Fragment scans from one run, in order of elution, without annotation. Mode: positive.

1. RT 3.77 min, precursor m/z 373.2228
[81.066/19 | 97.100/11 | 107.083/14 | 123.117/9 | 126.103/12 | 133.071/10 | 141.094/9 | 153.076/9 | 157.083/29 | 176.080/9 | 177.106/13 | 183.150/10 | 195.066/16 | 209.114/10 | 227.131/10 | 237.109/14 | 238.100/11 | 247.082/12 | 252.026/11 | 273.156/11 | 315.154/11 | 337.212/9 | 349.008/9 | 354.198/14 | 354.217/13 | 354.244/10 | 355.210/14 | 373.218/100]

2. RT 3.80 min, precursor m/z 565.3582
[127.104/4 | 133.064/7 | 135.079/4 | 153.051/6 | 154.020/4 | 161.061/5 | 175.077/4 | 207.139/4 | 217.125/4 | 221.079/5 | 251.059/5 | 278.107/4 | 285.139/5 | 297.108/5 | 323.095/6 | 351.171/5 | 355.116/7 | 374.078/4 | 416.130/5 | 430.197/4 | 509.286/5 | 513.227/4 | 545.294/5 | 562.297/4 | 563.280/12 | 563.313/12 | 563.356/6 | 565.356/100]

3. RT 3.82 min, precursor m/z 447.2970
[113.097/5 | 125.093/9 | 149.080/5 | 151.113/9 | 193.089/7 | 195.100/6 | 201.118/10 | 209.122/8 | 226.177/6 | 227.136/5 | 237.175/5 | 261.128/6 | 290.147/8 | 295.766/5 | 299.097/8 | 325.146/5 | 333.184/6 | 334.089/6 | 371.184/7 | 393.217/6 | 393.265/6 | 394.266/10 | 409.234/6 | 411.278/12 | 412.272/8 | 413.224/8 | 445.258/18 | 447.292/100]

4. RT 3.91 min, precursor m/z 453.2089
[125.095/5 | 165.094/3 | 183.109/2 | 207.100/4 | 209.079/7 | 221.095/3 | 234.127/2 | 257.085/3 | 265.109/3 | 267.148/3 | 291.161/3 | 293.137/3 | 307.188/3 | 309.169/5 | 310.159/3 | 335.180/15 | 336.175/3 | 365.120/2 | 377.194/4 | 393.230/2 | 415.254/3 | 433.257/3 | 434.226/3 | 439.283/3 | 450.218/4 | 450.276/6 | 451.265/100 | 453.212/86]

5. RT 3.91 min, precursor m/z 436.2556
[94.029/12 | 99.043/12 | 125.097/23 | 131.071/12 | 152.067/14 | 157.085/13 | 167.071/11 | 213.110/27 | 227.128/42 | 231.122/56 | 233.077/14 | 234.059/12 | 245.140/100 | 246.137/14 | 267.146/12 | 324.675/12 | 361.160/19 | 377.225/31 | 383.209/12 | 396.720/11 | 401.216/70 | 402.239/21 | 419.235/11 | 422.238/13 | 433.257/46 | 434.179/22 | 434.228/34 | 434.315/14]

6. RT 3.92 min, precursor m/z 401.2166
[86.096/28 | 109.064/31 | 109.099/28 | 119.088/43 | 125.095/51 | 151.114/42 | 157.087/42 | 167.071/48 | 171.103/88 | 183.099/31 | 210.165/32 | 213.115/100 | 227.139/43 | 227.161/31 | 257.140/30 | 262.110/33 | 274.974/37 | 293.212/29 | 305.070/36 | 309.141/32 | 348.970/44 | 365.232/57 | 366.999/58 | 378.670/32 | 381.146/29 | 383.245/54 | 385.230/38 | 399.218/29]

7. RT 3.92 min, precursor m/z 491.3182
[125.095/2 | 145.099/2 | 157.012/2 | 163.114/2 | 169.076/3 | 189.128/2 | 191.111/2 | 197.132/3 | 227.125/2 | 336.174/2 | 345.230/2 | 387.145/2 | 391.216/2 | 403.151/2 | 417.076/2 | 428.206/2 | 443.875/2 | 453.264/2 | 457.171/2 | 473.242/3 | 475.310/2 | 476.271/2 | 489.157/2 | 489.239/7 | 489.278/3 | 489.310/5 | 489.713/3 | 491.317/100]

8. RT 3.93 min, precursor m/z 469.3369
[103.075/19 | 117.089/100 | 159.118/9 | 163.115/10 | 173.129/12 | 175.027/10 | 175.110/13 | 175.135/59 | 219.162/12 | 225.110/17 | 231.054/11 | 233.168/20 | 251.129/17 | 252.124/9 | 275.143/9 | 283.095/13 | 294.134/9 | 309.146/10 | 342.092/10 | 351.164/9 | 417.260/9 | 445.664/10 | 449.256/13 | 455.140/12 | 466.237/14 | 467.233/54 | 467.260/57 | 469.331/13]

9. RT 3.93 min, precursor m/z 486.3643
[111.043/20 | 117.092/75 | 120.088/21 | 123.042/31 | 133.101/20 | 141.126/20 | 163.100/28 | 175.134/70 | 219.158/25 | 225.108/27 | 233.173/36 | 234.191/22 | 239.057/23 | 267.164/26 | 287.152/21 | 293.194/29 | 413.172/31 | 426.230/22 | 428.119/22 | 428.851/21 | 431.286/27 | 433.237/22 | 467.212/22 | 469.253/29 | 469.342/100 | 471.282/21 | 484.265/29 | 486.366/38]

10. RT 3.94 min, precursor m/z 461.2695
[93.067/7 | 109.100/6 | 131.087/7 | 133.090/6 | 191.135/6 | 207.064/6 | 210.094/8 | 211.097/7 | 213.104/6 | 221.119/7 | 237.175/6 | 287.196/6 | 289.141/6 | 297.141/7 | 321.206/6 | 389.252/31 | 407.249/9 | 425.221/7 | 425.255/8 | 427.265/6 | 429.260/6 | 441.212/6 | 441.253/8 | 443.175/7 | 443.272/9 | 445.223/14 | 459.262/35 | 461.274/100]

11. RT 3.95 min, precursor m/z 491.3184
[84.067/2 | 123.082/2 | 128.083/2 | 155.084/3 | 164.044/2 | 165.090/2 | 178.056/2 | 179.095/2 | 210.093/2 | 226.014/2 | 227.129/3 | 243.101/2 | 279.172/2 | 305.164/2 | 333.172/2 | 420.270/2 | 457.179/2 | 471.226/2 | 473.232/2 | 473.272/2 | 475.272/2 | 475.326/2 | 476.320/3 | 488.240/2 | 489.080/2 | 489.243/9 | 489.306/3 | 491.318/100]

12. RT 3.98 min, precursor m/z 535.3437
[121.102/2 | 133.064/3 | 153.090/2 | 155.107/2 | 163.072/3 | 163.113/3 | 183.111/2 | 204.076/3 | 209.158/2 | 211.034/2 | 227.145/2 | 293.194/3 | 303.169/2 | 333.175/4 | 337.193/2 | 351.180/3 | 419.229/2 | 437.182/3 | 473.244/2 | 478.283/2 | 497.280/2 | 498.318/2 | 519.322/2 | 532.316/2 | 533.207/2 | 533.268/10 | 533.304/11 | 535.341/100]

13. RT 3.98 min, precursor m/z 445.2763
[125.096/5 | 127.077/4 | 143.109/4 | 145.101/4 | 156.101/3 | 163.109/3 | 165.084/4 | 176.137/3 | 198.155/4 | 209.145/3 | 215.122/3 | 223.130/4 | 227.126/4 | 243.121/4 | 245.071/6 | 249.150/4 | 267.082/3 | 304.191/3 | 339.126/3 | 347.210/3 | 391.248/6 | 394.259/3 | 409.216/3 | 411.276/3 | 427.224/3 | 429.268/6 | 443.252/8 | 445.276/100]

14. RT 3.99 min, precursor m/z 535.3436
[97.105/2 | 123.048/3 | 139.113/3 | 149.099/3 | 165.092/5 | 167.112/2 | 171.081/4 | 207.103/3 | 207.137/4 | 210.148/2 | 245.162/2 | 247.172/3 | 255.118/2 | 263.102/3 | 281.115/4 | 292.167/2 | 331.151/3 | 335.187/3 | 377.146/3 | 423.242/2 | 435.270/4 | 448.275/2 | 500.240/3 | 517.331/3 | 519.327/4 | 521.326/3 | 533.307/30 | 535.342/100]

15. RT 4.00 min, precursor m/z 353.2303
[86.096/2 | 95.087/2 | 109.097/4 | 119.092/2 | 123.087/2 | 127.072/2 | 150.098/2 | 159.087/2 | 171.115/2 | 186.096/2 | 193.104/2 | 215.116/2 | 223.132/5 | 226.126/2 | 228.047/2 | 251.162/3 | 265.116/2 | 266.178/2 | 269.191/2 | 285.091/2 | 289.169/2 | 319.187/2 | 333.168/4 | 333.203/4 | 335.206/2 | 337.249/2 | 351.208/10 | 353.231/100]

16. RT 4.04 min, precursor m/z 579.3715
[181.053/4 | 195.074/2 | 211.037/2 | 211.059/3 | 226.081/2 | 249.069/2 | 259.013/2 | 271.210/2 | 281.135/3 | 295.122/2 | 311.147/2 | 331.184/3 | 357.082/2 | 363.210/3 | 403.124/2 | 420.245/2 | 463.261/2 | 487.337/2 | 521.281/2 | 523.358/2 | 543.331/2 | 559.283/2 | 563.326/2 | 576.293/3 | 576.332/3 | 577.298/6 | 577.353/9 | 579.371/100]

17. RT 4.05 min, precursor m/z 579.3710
[85.066/3 | 99.040/3 | 121.064/3 | 125.097/5 | 143.110/5 | 173.096/3 | 206.133/4 | 213.107/4 | 236.129/3 | 238.120/4 | 251.157/3 | 281.132/6 | 309.169/3 | 318.166/5 | 353.191/4 | 407.184/3 | 413.225/4 | 525.324/3 | 545.309/3 | 559.322/6 | 562.294/3 | 563.275/3 | 563.356/3 | 576.324/8 | 577.209/3 | 577.258/5 | 577.334/46 | 579.366/100]

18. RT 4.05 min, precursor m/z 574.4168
[101.062/100 | 117.092/81 | 129.066/60 | 139.074/74 | 145.106/58 | 175.140/68 | 181.119/61 | 183.067/72 | 193.089/93 | 215.072/63 | 227.124/72 | 233.176/89 | 265.174/58 | 269.172/58 | 340.214/95 | 361.119/84 | 367.186/60 | 418.856/68 | 431.147/65 | 448.173/58 | 503.321/88 | 557.383/96 | 559.279/77 | 559.323/61 | 571.281/61 | 571.311/75 | 572.314/58 | 574.415/93]

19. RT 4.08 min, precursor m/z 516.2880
[113.061/100 | 159.088/76 | 160.098/67 | 192.086/62 | 201.127/58 | 210.078/56 | 215.132/73 | 224.127/58 | 227.164/76 | 239.124/69 | 241.049/65 | 251.107/82 | 255.152/67 | 265.151/75 | 285.121/71 | 305.175/73 | 328.193/58 | 371.159/58 | 375.086/98 | 378.144/56 | 417.189/64 | 429.209/56 | 456.732/56 | 461.214/60 | 479.265/62 | 501.285/71 | 513.212/64 | 513.266/65]

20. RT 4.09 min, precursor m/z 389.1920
[89.058/10 | 95.048/8 | 133.088/7 | 136.113/6 | 147.102/9 | 151.071/10 | 151.105/9 | 211.135/7 | 221.116/7 | 223.139/8 | 225.114/9 | 231.108/8 | 233.115/21 | 243.168/7 | 255.138/10 | 269.065/13 | 269.121/8 | 273.105/7 | 286.136/7 | 288.784/9 | 315.228/11 | 324.147/9 | 335.257/7 | 353.243/7 | 373.258/17 | 378.111/7 | 387.222/13 | 389.196/100]

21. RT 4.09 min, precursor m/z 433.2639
[111.044/36 | 135.118/44 | 143.108/35 | 151.091/34 | 169.088/34 | 189.127/36 | 191.067/49 | 209.079/43 | 209.157/37 | 213.109/47 | 225.074/53 | 227.129/80 | 239.143/78 | 245.136/100 | 249.151/34 | 287.103/39 | 297.144/45 | 307.172/42 | 317.178/36 | 333.183/34 | 335.183/47 | 339.134/33 | 395.196/40 | 397.218/52 | 404.277/34 | 417.260/67 | 431.209/72 | 431.274/75]

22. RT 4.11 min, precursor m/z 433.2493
[121.103/5 | 122.100/6 | 123.081/5 | 125.095/28 | 126.100/5 | 137.094/6 | 153.092/5 | 171.094/15 | 189.111/16 | 205.115/6 | 217.161/5 | 225.095/6 | 227.128/67 | 228.128/7 | 245.138/100 | 246.143/18 | 247.143/5 | 273.170/5 | 332.153/6 | 375.179/6 | 377.233/8 | 388.865/5 | 397.224/21 | 415.232/35 | 416.246/6 | 431.192/6 | 431.234/9 | 431.283/5]

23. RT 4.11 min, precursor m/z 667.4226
[147.077/6 | 156.015/5 | 171.099/7 | 179.095/5 | 184.074/6 | 203.143/9 | 207.105/6 | 271.118/5 | 283.114/5 | 305.143/7 | 333.208/5 | 336.158/7 | 349.165/5 | 352.212/5 | 359.205/5 | 365.161/10 | 367.169/5 | 435.243/6 | 447.239/6 | 471.186/6 | 549.166/5 | 557.265/5 | 651.371/6 | 663.364/7 | 664.356/7 | 665.305/8 | 665.363/20 | 667.420/100]

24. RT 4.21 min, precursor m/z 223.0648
[111.077/8 | 124.114/12 | 132.044/13 | 137.096/9 | 141.958/11 | 142.996/10 | 155.958/7 | 164.976/9 | 165.091/9 | 167.066/9 | 171.131/7 | 172.952/7 | 183.057/10 | 187.041/12 | 189.014/14 | 191.003/29 | 192.007/8 | 195.127/8 | 198.966/9 | 201.097/7 | 202.107/10 | 207.031/73 | 207.139/12 | 208.034/10 | 209.013/19 | 212.097/10 | 223.063/100]

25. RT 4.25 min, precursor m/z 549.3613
[83.048/2 | 117.040/1 | 139.079/1 | 153.098/1 | 166.083/1 | 173.096/1 | 184.075/5 | 197.131/2 | 222.113/1 | 227.125/1 | 241.152/1 | 267.158/1 | 275.165/2 | 299.123/1 | 307.149/1 | 350.198/1 | 359.159/3 | 377.196/1 | 461.231/1 | 510.248/1 | 513.271/2 | 517.268/1 | 529.300/1 | 533.305/4 | 546.339/2 | 547.289/13 | 547.329/6 | 549.361/100]

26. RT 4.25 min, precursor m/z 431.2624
[83.084/2 | 109.110/2 | 113.083/2 | 125.097/4 | 127.115/2 | 145.103/3 | 153.093/5 | 159.030/2 | 167.104/2 | 171.102/2 | 193.131/2 | 205.090/2 | 227.127/4 | 231.197/2 | 241.158/2 | 245.136/2 | 254.137/2 | 280.129/2 | 305.093/3 | 341.243/2 | 371.215/2 | 377.253/3 | 395.281/2 | 403.713/2 | 415.228/6 | 429.191/3 | 429.236/5 | 431.261/100]

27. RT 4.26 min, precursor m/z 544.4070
[115.072/21 | 117.091/21 | 137.058/20 | 143.106/22 | 161.116/22 | 175.135/42 | 211.166/27 | 227.130/33 | 233.085/20 | 233.169/34 | 250.149/21 | 257.105/23 | 271.172/23 | 325.151/22 | 345.167/27 | 363.182/20 | 433.202/23 | 439.194/21 | 449.275/21 | 489.285/35 | 493.280/23 | 511.313/51 | 525.260/21 | 527.378/100 | 528.382/29 | 541.264/59 | 542.264/47 | 542.314/23]

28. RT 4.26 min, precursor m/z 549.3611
[147.082/1 | 149.058/1 | 149.094/1 | 153.090/1 | 184.071/3 | 191.109/1 | 209.114/2 | 227.130/2 | 229.105/2 | 245.137/1 | 265.142/2 | 307.192/1 | 341.135/1 | 343.208/1 | 359.148/3 | 365.157/2 | 379.189/1 | 393.215/2 | 433.223/1 | 444.757/1 | 467.353/1 | 493.311/1 | 511.319/1 | 529.303/2 | 530.302/1 | 546.264/2 | 547.290/10 | 549.360/100]

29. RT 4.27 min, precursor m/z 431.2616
[111.027/2 | 119.084/2 | 125.095/2 | 133.098/3 | 141.019/2 | 143.102/3 | 145.103/3 | 153.060/2 | 165.131/2 | 207.140/3 | 227.131/4 | 245.139/3 | 281.114/2 | 295.203/2 | 326.011/2 | 329.660/2 | 349.173/2 | 352.217/2 | 357.177/2 | 371.242/3 | 377.230/3 | 377.261/2 | 399.233/2 | 411.220/2 | 413.270/3 | 415.234/2 | 429.214/5 | 431.260/100]

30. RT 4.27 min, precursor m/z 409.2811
[81.065/8 | 101.058/100 | 117.097/8 | 122.069/9 | 123.043/14 | 125.058/9 | 130.058/9 | 140.958/9 | 153.092/18 | 155.110/8 | 165.056/8 | 165.093/16 | 165.129/13 | 195.098/9 | 197.066/8 | 205.121/17 | 211.102/9 | 217.142/17 | 259.058/10 | 307.185/11 | 322.144/8 | 371.063/9 | 373.211/8 | 380.159/10 | 391.208/8 | 407.129/10 | 407.193/16 | 407.237/37]

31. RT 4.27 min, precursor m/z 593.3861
[133.084/2 | 151.104/3 | 165.089/4 | 176.100/2 | 183.085/4 | 193.113/2 | 199.145/4 | 213.111/2 | 227.128/2 | 231.121/2 | 249.148/2 | 307.116/2 | 335.187/2 | 347.180/2 | 434.228/2 | 492.374/2 | 533.264/2 | 537.286/3 | 537.334/3 | 549.243/2 | 554.079/2 | 554.278/3 | 559.273/2 | 577.301/3 | 590.384/3 | 591.258/3 | 591.322/14 | 593.386/100]

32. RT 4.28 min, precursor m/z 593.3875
[123.045/2 | 211.098/2 | 213.111/2 | 217.084/1 | 227.128/4 | 227.163/2 | 231.130/1 | 237.108/2 | 249.149/2 | 267.155/2 | 337.105/3 | 401.219/2 | 414.090/2 | 415.245/2 | 435.222/1 | 452.244/2 | 471.172/2 | 477.249/2 | 511.701/2 | 546.355/2 | 555.348/2 | 572.388/1 | 573.323/2 | 575.332/2 | 590.322/3 | 590.389/5 | 591.316/18 | 593.386/100]

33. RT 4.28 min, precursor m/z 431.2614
[111.084/3 | 122.104/3 | 127.076/3 | 193.116/3 | 229.077/3 | 245.137/4 | 267.108/3 | 267.133/5 | 275.180/4 | 286.176/5 | 319.692/3 | 333.190/3 | 351.175/3 | 351.268/4 | 379.256/3 | 387.215/3 | 395.281/3 | 396.279/4 | 397.217/4 | 399.205/3 | 411.146/3 | 411.234/5 | 413.259/5 | 414.271/4 | 415.232/6 | 416.160/3 | 429.260/7 | 431.257/100]

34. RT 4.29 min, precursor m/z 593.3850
[113.945/3 | 119.066/2 | 135.081/4 | 137.093/4 | 143.113/2 | 201.165/2 | 207.113/3 | 227.126/8 | 255.235/5 | 262.108/2 | 269.220/2 | 371.218/3 | 380.211/3 | 408.209/3 | 438.265/4 | 459.742/3 | 497.284/3 | 519.119/3 | 521.332/3 | 525.603/3 | 537.299/4 | 537.768/2 | 575.269/4 | 575.330/6 | 590.308/3 | 590.372/3 | 591.338/11 | 593.385/100]

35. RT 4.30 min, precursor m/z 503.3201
[95.048/3 | 111.081/3 | 115.075/6 | 127.057/3 | 143.103/3 | 149.098/4 | 153.090/4 | 162.954/3 | 175.133/3 | 183.103/4 | 227.125/5 | 231.125/4 | 233.176/3 | 299.163/3 | 359.206/5 | 373.222/4 | 387.206/5 | 421.710/3 | 448.274/5 | 451.265/4 | 467.275/4 | 467.344/3 | 469.228/4 | 469.312/3 | 485.293/4 | 501.249/4 | 501.290/4 | 503.319/100]

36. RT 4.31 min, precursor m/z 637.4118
[89.058/4 | 124.082/2 | 125.093/3 | 137.061/4 | 137.096/4 | 163.083/2 | 183.104/2 | 213.109/2 | 223.192/2 | 225.098/3 | 227.043/2 | 227.131/4 | 243.026/2 | 251.128/3 | 263.174/4 | 291.079/2 | 299.244/2 | 311.179/3 | 318.172/2 | 387.212/2 | 390.122/2 | 411.199/3 | 475.216/3 | 618.365/2 | 634.250/2 | 634.370/6 | 635.376/23 | 637.414/100]

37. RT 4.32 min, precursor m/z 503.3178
[125.093/2 | 139.080/4 | 151.167/2 | 155.106/2 | 161.098/2 | 209.150/2 | 213.050/2 | 239.123/2 | 261.154/2 | 299.156/3 | 305.130/2 | 331.194/2 | 367.172/2 | 383.211/2 | 387.177/2 | 401.694/2 | 467.268/2 | 474.201/2 | 485.247/4 | 485.329/3 | 486.325/2 | 486.846/2 | 487.343/3 | 500.210/2 | 500.292/2 | 500.379/2 | 501.296/3 | 503.319/100]

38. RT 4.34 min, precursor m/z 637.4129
[165.100/5 | 165.128/8 | 167.093/6 | 184.106/6 | 191.068/6 | 192.148/6 | 199.048/9 | 207.097/5 | 249.148/9 | 267.134/6 | 295.084/6 | 295.144/5 | 321.164/6 | 333.240/6 | 351.213/8 | 375.228/5 | 393.221/8 | 435.280/6 | 489.266/7 | 535.322/6 | 547.319/9 | 617.308/7 | 617.371/7 | 621.382/7 | 623.312/6 | 634.367/28 | 635.374/61 | 637.411/100]

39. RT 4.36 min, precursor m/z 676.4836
[117.091/48 | 122.103/17 | 137.057/31 | 183.100/22 | 199.997/20 | 207.112/20 | 213.104/17 | 221.106/21 | 227.125/31 | 229.810/17 | 233.064/17 | 237.221/18 | 289.140/18 | 293.174/21 | 335.188/26 | 338.191/18 | 359.415/17 | 368.177/24 | 375.217/19 | 417.200/22 | 433.226/17 | 437.247/18 | 467.224/22 | 485.203/26 | 529.195/18 | 597.259/19 | 673.310/17 | 676.483/100]

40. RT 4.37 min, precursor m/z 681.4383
[190.073/4 | 227.130/4 | 243.129/4 | 249.149/4 | 289.202/4 | 293.102/4 | 296.103/4 | 305.177/7 | 306.225/4 | 325.102/4 | 351.178/5 | 411.235/4 | 431.221/4 | 441.209/4 | 476.200/4 | 499.318/4 | 500.335/4 | 502.297/4 | 584.602/4 | 619.806/4 | 661.333/5 | 662.367/5 | 663.311/4 | 678.384/8 | 678.486/5 | 679.272/8 | 679.373/14 | 681.438/100]

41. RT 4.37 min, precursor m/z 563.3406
[97.060/18 | 125.095/21 | 139.070/22 | 141.089/21 | 166.137/20 | 169.124/24 | 179.108/18 | 203.111/18 | 209.119/24 | 225.126/27 | 227.131/44 | 249.144/41 | 277.209/18 | 279.151/18 | 307.180/20 | 321.202/26 | 369.245/18 | 370.200/18 | 375.213/21 | 415.670/19 | 461.230/23 | 504.320/20 | 529.273/20 | 545.330/24 | 560.275/21 | 561.182/22 | 561.308/92 | 561.337/100]

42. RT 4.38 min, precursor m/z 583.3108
[111.048/5 | 121.064/6 | 165.087/5 | 167.111/8 | 187.105/7 | 197.076/6 | 209.082/8 | 219.124/5 | 223.168/4 | 227.132/9 | 239.120/6 | 267.121/5 | 375.202/7 | 380.196/5 | 409.221/6 | 423.208/8 | 425.167/5 | 469.131/4 | 484.181/4 | 520.008/5 | 522.302/5 | 545.346/12 | 558.015/5 | 567.328/9 | 580.352/20 | 581.276/23 | 581.350/33 | 583.308/100]

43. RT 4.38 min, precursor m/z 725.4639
[112.084/8 | 114.103/6 | 121.099/6 | 184.071/15 | 199.090/6 | 223.090/6 | 223.130/8 | 297.674/6 | 319.192/8 | 323.104/6 | 347.205/7 | 387.179/6 | 399.244/6 | 405.133/6 | 409.243/5 | 421.281/5 | 463.267/7 | 472.481/6 | 495.261/6 | 541.325/6 | 659.327/6 | 705.379/6 | 722.408/9 | 722.522/7 | 723.322/11 | 723.372/8 | 723.490/9 | 725.465/100]

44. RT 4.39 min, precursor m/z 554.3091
[100.050/9 | 125.097/15 | 148.085/14 | 184.074/100 | 185.078/12 | 189.113/11 | 209.111/10 | 211.149/9 | 221.154/9 | 227.146/10 | 231.124/10 | 311.205/8 | 335.181/9 | 364.229/11 | 397.183/9 | 402.191/11 | 452.298/13 | 497.288/8 | 499.353/10 | 505.356/10 | 509.243/10 | 534.319/10 | 539.239/8 | 551.275/13 | 551.321/47 | 552.320/29 | 552.361/36 | 554.309/44]

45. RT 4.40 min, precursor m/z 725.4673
[107.085/9 | 129.059/8 | 135.043/7 | 143.105/8 | 169.112/7 | 174.090/7 | 184.069/9 | 285.031/7 | 287.142/7 | 294.221/7 | 307.104/7 | 307.204/9 | 315.143/7 | 335.178/9 | 339.115/7 | 369.198/12 | 383.208/8 | 389.195/7 | 405.240/9 | 442.246/9 | 577.755/7 | 579.216/9 | 722.448/8 | 723.297/8 | 723.358/19 | 723.400/13 | 723.459/13 | 725.470/100]

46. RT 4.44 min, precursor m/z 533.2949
[101.054/16 | 115.069/16 | 125.056/22 | 127.074/18 | 161.082/16 | 167.110/21 | 183.102/16 | 223.135/20 | 225.092/23 | 227.126/32 | 247.149/20 | 251.089/19 | 269.158/22 | 294.140/17 | 325.087/27 | 349.193/21 | 355.229/21 | 373.222/26 | 375.170/24 | 375.239/16 | 401.215/16 | 497.262/32 | 513.314/18 | 515.267/35 | 517.363/16 | 530.323/20 | 531.256/68 | 531.293/100]

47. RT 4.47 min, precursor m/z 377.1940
[81.067/8 | 112.087/9 | 141.061/8 | 143.067/11 | 157.020/7 | 164.114/8 | 166.079/9 | 183.147/10 | 197.112/9 | 204.036/8 | 209.113/8 | 211.095/18 | 211.174/11 | 238.156/8 | 258.057/9 | 266.113/10 | 272.211/10 | 274.110/10 | 296.127/8 | 302.259/9 | 317.068/8 | 319.132/8 | 362.129/8 | 369.182/10 | 375.174/8 | 375.214/14 | 375.247/8 | 377.198/100]

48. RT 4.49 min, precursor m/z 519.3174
[91.052/11 | 127.074/15 | 139.075/13 | 143.106/16 | 157.095/19 | 173.138/12 | 195.116/12 | 207.138/20 | 217.147/11 | 273.124/11 | 301.841/13 | 327.133/16 | 341.202/11 | 355.221/18 | 359.210/22 | 360.204/14 | 373.222/28 | 379.213/13 | 387.182/13 | 388.239/12 | 483.297/18 | 484.291/13 | 499.275/11 | 501.300/15 | 505.267/12 | 516.318/13 | 517.317/55 | 519.311/100]

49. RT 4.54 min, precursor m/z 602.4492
[117.071/23 | 117.090/45 | 139.072/19 | 167.111/27 | 213.115/33 | 217.145/22 | 227.125/56 | 233.185/26 | 291.217/23 | 323.130/20 | 335.244/24 | 341.196/20 | 347.151/24 | 381.182/19 | 403.217/19 | 552.297/24 | 563.375/25 | 569.310/23 | 583.294/21 | 585.431/22 | 586.434/34 | 599.225/28 | 599.291/19 | 599.336/62 | 600.245/23 | 600.279/28 | 600.324/41 | 602.446/100]

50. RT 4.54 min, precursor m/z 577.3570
[125.100/7 | 151.114/5 | 175.050/5 | 177.070/5 | 213.112/12 | 217.120/6 | 225.032/5 | 227.128/22 | 231.129/6 | 317.172/5 | 319.231/6 | 365.204/5 | 379.211/6 | 383.205/8 | 401.243/5 | 425.267/5 | 447.286/7 | 497.895/5 | 505.336/21 | 506.335/5 | 521.305/6 | 533.345/5 | 539.150/5 | 541.273/6 | 541.338/9 | 543.285/13 | 575.318/28 | 577.354/100]

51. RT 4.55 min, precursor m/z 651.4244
[119.086/3 | 125.097/3 | 199.097/3 | 210.080/3 | 215.009/3 | 227.002/3 | 227.137/3 | 235.095/3 | 235.118/3 | 267.158/3 | 296.092/4 | 313.109/3 | 333.205/3 | 351.180/3 | 372.165/4 | 400.171/3 | 409.215/3 | 442.241/3 | 463.310/4 | 491.257/4 | 601.337/3 | 614.337/5 | 643.565/5 | 648.331/3 | 649.294/6 | 649.359/21 | 649.475/3 | 651.430/100]
